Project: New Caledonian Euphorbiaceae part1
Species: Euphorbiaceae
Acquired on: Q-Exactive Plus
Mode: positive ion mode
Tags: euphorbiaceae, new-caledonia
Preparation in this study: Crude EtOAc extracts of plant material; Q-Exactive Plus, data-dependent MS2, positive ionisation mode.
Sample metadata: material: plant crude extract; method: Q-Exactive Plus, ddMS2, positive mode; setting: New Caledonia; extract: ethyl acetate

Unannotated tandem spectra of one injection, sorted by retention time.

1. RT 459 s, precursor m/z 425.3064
strong (>30%): 69.0706 95.0861 186.1043
medium (5-30%): 55.0550 57.0707 67.0550 81.0706 83.0862 97.0654 97.1017 107.0861 109.1016 121.1016 123.1172 135.1170 147.1171 149.1330 171.0806 187.1078 189.0915 213.1279 227.1075

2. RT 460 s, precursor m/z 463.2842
strong (>30%): 355.2263 463.2840
medium (5-30%): 131.0474 356.2298
weak (<5%): 64.0724 64.0762 81.0709 107.0863 375.2916

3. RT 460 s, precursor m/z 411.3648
strong (>30%): 69.0708 81.0708 95.0864 97.0657 107.0864 109.1020 121.1020 135.1175 137.1332 149.1332 163.1489 177.1646 201.1648 217.1962 221.1911
medium (5-30%): 83.0865 123.1175 147.1175 161.1333 175.1491 203.1806 393.3531

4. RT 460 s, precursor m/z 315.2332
strong (>30%): 69.0708 315.2330
medium (5-30%): 55.0552 57.0708 81.0707 83.0863 93.0706 95.0863 105.0705 107.0863 109.1019 119.0862 121.1019 131.0859 133.1016 143.0860 145.1018 147.1175 149.1330 157.1018 185.1333 199.1491

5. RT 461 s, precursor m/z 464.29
strong (>30%): 355.2258 356.2291 464.2871
medium (5-30%): 95.0863 131.0473 357.2322
weak (<5%): 67.0549 69.0707 81.0706 83.0863 107.0861 109.1019 121.1016

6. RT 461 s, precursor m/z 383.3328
strong (>30%): 69.0707 81.0707 95.0863 107.0862 109.1019 121.1018 123.1174 135.1173 147.1174 149.1330 161.1330 163.1487 191.1801 383.3318
medium (5-30%): 83.0863 93.0706 97.1019 119.0862 133.1017 159.1174 173.1331 205.1958

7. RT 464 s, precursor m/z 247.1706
strong (>30%): 133.1019 177.0919 201.1648
medium (5-30%): 69.0709 81.0708 93.0708 95.0864 105.0708 107.0864 109.1020 119.0863 121.1021 131.0862 135.1176 145.1019 147.1176 149.1334 159.1176 163.0759 173.1334 202.1680 229.1959

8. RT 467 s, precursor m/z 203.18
strong (>30%): 95.0866 119.0865 133.1021 147.1178 203.1808
medium (5-30%): 55.0553 69.0710 81.0709 83.0866 93.0709 105.0709 107.0865 109.1022 111.9694 121.1021 123.1177 148.1212 161.1335 175.1492
weak (<5%): 67.0554 91.0553 134.1055

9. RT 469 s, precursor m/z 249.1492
strong (>30%): 137.0601 163.0758 175.0758 249.1490
medium (5-30%): 55.0551 69.0707 138.0634 151.0758 161.0604 162.0682 165.0550 176.0800 177.0914 178.0628 179.0707 189.0915 231.1385
weak (<5%): 57.0707 148.0522 160.0529 174.0681 203.1806

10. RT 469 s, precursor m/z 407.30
strong (>30%): 69.0712 407.2976
medium (5-30%): 57.0712 81.0711 83.0869 95.0868 97.0661 107.0870 109.1025 137.1339 183.1186 185.1344 189.1292 201.1293 227.1451 228.1524 254.1688 255.1404 267.1405 268.1847 283.1718 365.2875

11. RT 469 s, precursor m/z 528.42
strong (>30%): 467.3905 528.4155
medium (5-30%): 468.3940
weak (<5%): 83.0117 95.0869 109.1027 123.1179 135.1184 137.1338 191.1817 469.3964 509.4048

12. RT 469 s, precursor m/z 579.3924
strong (>30%): 579.3923
medium (5-30%): 267.1229 323.1499
weak (<5%): 57.0712 69.0712 81.0713 83.0867 85.1027 86.0978 94.0741 95.0870 107.0873 109.1027 121.1020 134.1041 162.1560 226.1813 268.1264 313.2761 383.8183 468.3657

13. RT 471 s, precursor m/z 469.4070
strong (>30%): 95.0863 109.1019 149.1330 163.1487 191.1802
medium (5-30%): 64.0775 69.0707 81.0707 83.0862 107.0862 119.0861 121.1019 123.1174 135.1174 137.1330 147.1175 161.1330 189.1644 192.1835 203.1801 205.1963 217.1958

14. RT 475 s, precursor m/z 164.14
strong (>30%): 113.9645
medium (5-30%): 72.9381 90.9486 131.9750
weak (<5%): 99.9489 114.9660 115.9437 133.9544 147.0446

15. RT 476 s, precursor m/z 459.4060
strong (>30%): 57.0707 63.9131 69.0707 71.0863 81.0706 83.0862 85.1018 93.0704 95.0862 97.1017 107.0862 109.1018 111.1172 121.1017 135.1170 149.1328
medium (5-30%): 55.0549 57.0342 63.9093 123.1172 125.0965 163.1487

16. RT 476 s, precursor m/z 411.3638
strong (>30%): 57.0709 69.0709 71.0865 81.0708 83.0864 93.0707 95.0864 105.0707 107.0864 109.1021 121.1020 133.1019 135.1176 145.1019 147.1176 157.1020 159.1177
medium (5-30%): 97.1021 119.0862 123.1177 149.1333 411.3655

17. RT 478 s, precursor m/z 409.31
strong (>30%): 69.0709 81.0709 83.0865 95.0865 107.0865 109.1021 121.1021 123.1177 135.1177 149.1334 161.1334 173.0971 409.3121
medium (5-30%): 57.0710 93.0708 105.0708 119.0865 133.1020 137.1333 147.1178 163.1491 191.1805

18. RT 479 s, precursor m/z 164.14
strong (>30%): 113.9643 164.1439
medium (5-30%): 72.9380 90.9484 131.9748
weak (<5%): 99.9486 107.0862 114.9661 115.9435

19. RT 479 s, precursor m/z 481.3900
strong (>30%): 55.0551 57.0708 67.0551 69.0708 81.0707 83.0863 89.0605 95.0862 97.1019 107.0863 109.1019 121.1018 133.0863
medium (5-30%): 71.0862 79.0549 85.1017 119.0860 125.0965 133.1019 135.1172 147.1173 149.1336

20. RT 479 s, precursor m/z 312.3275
strong (>30%): 312.3270
medium (5-30%): 57.0708 60.0453 71.0863 85.1019 102.0920 116.1076
weak (<5%): 55.0550 64.0264 69.0707 81.0706 83.0862 88.0765 95.0862 97.1019 98.0970 107.0859 109.1016 111.1175 114.0917 123.1173 130.1230

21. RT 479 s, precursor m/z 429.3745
strong (>30%): 57.0708 69.0707 71.0864 81.0706 83.0863 95.0863 97.0655 107.0862 109.0654 109.1018 311.2957
medium (5-30%): 97.1019 121.1018 133.1018 135.1172 147.1172 149.1328 159.1172 165.0916 175.1124 393.3521 411.3635

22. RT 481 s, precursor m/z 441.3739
strong (>30%): 57.0710 69.0710 81.0710 83.0866 93.0709 95.0866 97.1022 105.0708 107.0866 109.1022 119.0864 121.1022 123.1178 133.1021 135.1177 147.1178 149.1335 161.1335 203.1805
medium (5-30%): 55.0553 175.1490 191.1805

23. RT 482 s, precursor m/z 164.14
strong (>30%): 113.9638 164.1431
medium (5-30%): 72.9376 90.9480 131.9741
weak (<5%): 99.9482 107.0857 122.0713 133.9533 135.1039 147.0439

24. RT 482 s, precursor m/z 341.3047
strong (>30%): 57.0342 57.0706 71.0861 85.1016 95.0859
medium (5-30%): 55.0550 63.8874 67.0548 69.0705 81.0704 83.0860 89.0601 97.1015 109.1014 123.1170 341.3029
weak (<5%): 58.0739 72.0895 103.0756 107.0856 111.1172 137.1324

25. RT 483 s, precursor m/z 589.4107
strong (>30%): 145.0284 177.0546
medium (5-30%): 178.0579
weak (<5%): 69.0705 117.0338 146.0316

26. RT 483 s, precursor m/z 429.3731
strong (>30%): 57.0705 69.0704 71.0861 81.0704 83.0859 85.1015 95.0858 97.1014 107.0858 109.1013 119.0856 121.1012 123.1169 133.1012 135.1168 147.1166 159.1166 175.1117 311.2941
medium (5-30%): 93.0701 137.0595 149.1323

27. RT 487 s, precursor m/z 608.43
strong (>30%): 145.0293 177.0556
medium (5-30%): 146.0326 178.0590
weak (<5%): 117.0344

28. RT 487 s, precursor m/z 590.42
strong (>30%): 177.0556
medium (5-30%): 145.0292 178.0590
weak (<5%): 69.0709 117.0343 146.0326

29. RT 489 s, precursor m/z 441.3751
strong (>30%): 69.0708 81.0708 95.0863 107.0863 109.1019 121.1019 123.1175 135.1174 149.1333
medium (5-30%): 57.0708 83.0864 93.0708 97.1020 119.0862 133.1022 161.1333 163.1485 173.1332 175.1491 191.1805 205.1966 441.3777

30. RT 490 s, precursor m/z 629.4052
strong (>30%): 629.4044
weak (<5%): 75.0862 86.9503 91.0551 95.0862 107.0859 109.1021 121.1022 232.8496 617.6932

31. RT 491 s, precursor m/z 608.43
strong (>30%): 145.0292 177.0556
medium (5-30%): 146.0325 178.0589
weak (<5%): 57.0709 69.0708 71.0865 81.0709 95.0865 109.1019 117.0342

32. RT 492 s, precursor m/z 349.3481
strong (>30%): 55.0552 57.0709 67.0552 69.0708 81.0707 83.0864 95.0863 97.1020 109.1019 111.1175 121.1019
medium (5-30%): 71.0864 79.0550 85.1020 93.0706 97.0656 107.0862 123.1175 135.1175 149.1331 331.3371 349.3481

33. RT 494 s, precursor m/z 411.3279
strong (>30%): 69.0708 81.0707 83.0864
medium (5-30%): 55.0552 57.0709 71.0865 93.0706 95.0863 97.1020 105.0706 107.0863 109.1019 121.1019 123.1176 133.1017 135.1174 145.1018 147.1175 159.1175 173.0970 175.1127 185.1332

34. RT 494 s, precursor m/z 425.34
strong (>30%): 425.3428
medium (5-30%): 57.0708 69.0708 81.0707 83.0863 93.0708 95.0863 107.0863 109.1020 119.0861 121.1019 123.1175 133.1018 135.1174 149.1330 161.1332 163.1487 173.0968 191.1800 267.1754 365.3220 407.3326

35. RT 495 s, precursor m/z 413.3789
strong (>30%): 57.0706 69.0705 71.0861 81.0704 83.0861 95.0859 97.1016 105.0702 107.0859 109.1014 121.1014 133.1013 135.1169 145.1010 147.1169 159.1169 161.1326 173.1324 213.1637 395.3688
medium (5-30%): 85.1017 123.1171

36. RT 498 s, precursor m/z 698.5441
strong (>30%): 311.2950
medium (5-30%): 89.0603 312.2983
weak (<5%): 57.0707 60.0452 81.0705 95.0861 133.0862

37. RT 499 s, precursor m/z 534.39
strong (>30%): 145.0290 177.0554
medium (5-30%): 146.0324 178.0587
weak (<5%): 117.0342

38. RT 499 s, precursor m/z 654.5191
strong (>30%): 311.2963
medium (5-30%): 60.0455 89.0607 312.2996
weak (<5%): 95.0866 133.0866

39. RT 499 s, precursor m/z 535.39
strong (>30%): 145.0292 177.0557 178.0590
medium (5-30%): 146.0326 179.0611
weak (<5%): 117.0344 147.0349

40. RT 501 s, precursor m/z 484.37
strong (>30%): 484.3709
weak (<5%): 81.0707 89.0605 95.0861 107.0858 109.1018 133.1018 135.1174 149.1331 191.1802 199.0951

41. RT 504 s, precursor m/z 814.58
strong (>30%): 535.2730 536.2766
medium (5-30%): 311.2962 461.2364 462.2406 507.2800 534.2657 537.2792
weak (<5%): 73.0294 81.0708 95.0863 435.2551 447.2202 508.2825

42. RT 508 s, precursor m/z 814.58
strong (>30%): 535.2734 536.2769
medium (5-30%): 461.2367 462.2401 507.2806 534.2660 537.2797
weak (<5%): 435.2573 447.2205 508.2815

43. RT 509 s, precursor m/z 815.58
strong (>30%): 535.2714 536.2757 537.2790
medium (5-30%): 462.2389 508.2822 534.2651
weak (<5%): 81.0706 95.0864 435.2538 436.2590 447.2180 448.2230 461.2355 463.2407 507.2867 509.2863 538.2820

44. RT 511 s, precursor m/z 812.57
strong (>30%): 534.2667 535.2745
medium (5-30%): 447.2205 461.2369 507.2797
weak (<5%): 462.2433

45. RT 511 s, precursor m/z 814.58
strong (>30%): 535.2728 536.2762
medium (5-30%): 461.2355 462.2402 507.2800 534.2656 537.2792
weak (<5%): 435.2554 447.2195 508.2817

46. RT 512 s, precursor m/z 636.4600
strong (>30%): 145.0294 177.0558
medium (5-30%): 146.0327 178.0591
weak (<5%): 117.0344

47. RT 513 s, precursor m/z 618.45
strong (>30%): 177.0562
medium (5-30%): 145.0297 178.0596
weak (<5%): 69.0711 146.0331

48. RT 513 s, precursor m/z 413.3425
strong (>30%): 69.0704 81.0703 95.0858 137.0596 177.0908
medium (5-30%): 57.0705 71.0861 83.0859 85.1013 93.0701 97.1013 107.0856 109.0649 109.1013 111.1169 121.1014 123.1168 135.1167 137.1323 163.0749 165.0910 191.1066

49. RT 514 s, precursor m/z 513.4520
strong (>30%): 57.0706 67.0549 69.0705 71.0861 81.0703 83.0860 85.1016 89.0602 93.0702 95.0859 97.0652 97.1015 109.1015 121.1013 135.1169 139.1118
medium (5-30%): 55.0550 79.0547 107.0856 111.1171 123.1169 149.1322

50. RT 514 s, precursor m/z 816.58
strong (>30%): 535.2714 536.2758 537.2795
medium (5-30%): 462.2396 463.2420 508.2842 509.2858 534.2653 538.2827
weak (<5%): 81.0709 95.0864 436.2602 448.2223 449.2278 461.2346 464.2467

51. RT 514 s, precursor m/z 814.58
strong (>30%): 535.2729 536.2764
medium (5-30%): 461.2362 462.2401 507.2801 534.2657 537.2801
weak (<5%): 435.2556 447.2199 448.2223 508.2830

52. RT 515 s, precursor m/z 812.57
strong (>30%): 534.2659 535.2735
medium (5-30%): 447.2196 461.2359 507.2788
weak (<5%): 462.2415

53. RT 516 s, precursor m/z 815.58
strong (>30%): 535.2720 536.2764 537.2795
medium (5-30%): 461.2359 462.2396 508.2836 534.2658
weak (<5%): 435.2567 436.2613 447.2206 448.2228 463.2413 507.2854 509.2845 538.2822

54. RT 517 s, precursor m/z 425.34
strong (>30%): 57.0708 69.0707 71.0863 81.0706 83.0862 93.0706 95.0862 107.0862 109.1018 121.0651 121.1016 123.1174 135.0444 135.1172 149.1330 163.1486 171.0809 191.1800 391.3004 425.3419
medium (5-30%): 147.1174 161.1331

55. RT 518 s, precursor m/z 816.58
strong (>30%): 535.2675 536.2720 537.2758
medium (5-30%): 89.0600 462.2348 463.2396 508.2829 509.2815 534.2617 538.2786
weak (<5%): 57.0705 69.0703 71.0860 81.0701 85.1017 435.2531 436.2585 448.2197 449.2234 461.2337 464.2388 507.2864

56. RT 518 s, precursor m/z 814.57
strong (>30%): 535.2747 536.2782
medium (5-30%): 461.2376 462.2418 507.2826 534.2674 537.2819
weak (<5%): 435.2574 447.2210 508.2839

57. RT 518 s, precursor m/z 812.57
strong (>30%): 534.2676 535.2751
medium (5-30%): 447.2213 461.2374 507.2804
weak (<5%): 435.2578 462.2429

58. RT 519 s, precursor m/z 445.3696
strong (>30%): 57.0708 69.0707 71.0864 81.0705 83.0863 95.0861 97.1018 137.0601 139.0756 151.0761 165.0917 417.3749
medium (5-30%): 55.0550 85.1018 107.0862 109.1017 111.1172 123.1173 175.1123 177.0909 179.1070 399.3620

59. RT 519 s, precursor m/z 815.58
strong (>30%): 535.2709 536.2752 537.2784
medium (5-30%): 461.2348 462.2387 508.2820 534.2648
weak (<5%): 435.2565 436.2585 447.2180 448.2220 463.2415 507.2843 509.2838 538.2831

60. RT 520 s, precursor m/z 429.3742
strong (>30%): 57.0708 64.0306 69.0708 71.0864 81.0707 95.0862 109.1019 165.0916 311.2955
medium (5-30%): 83.0866 85.1019 93.0706 97.1019 107.0863 121.1017 123.1175 135.1174 147.1177 149.0966 159.1178 163.1124 175.1127
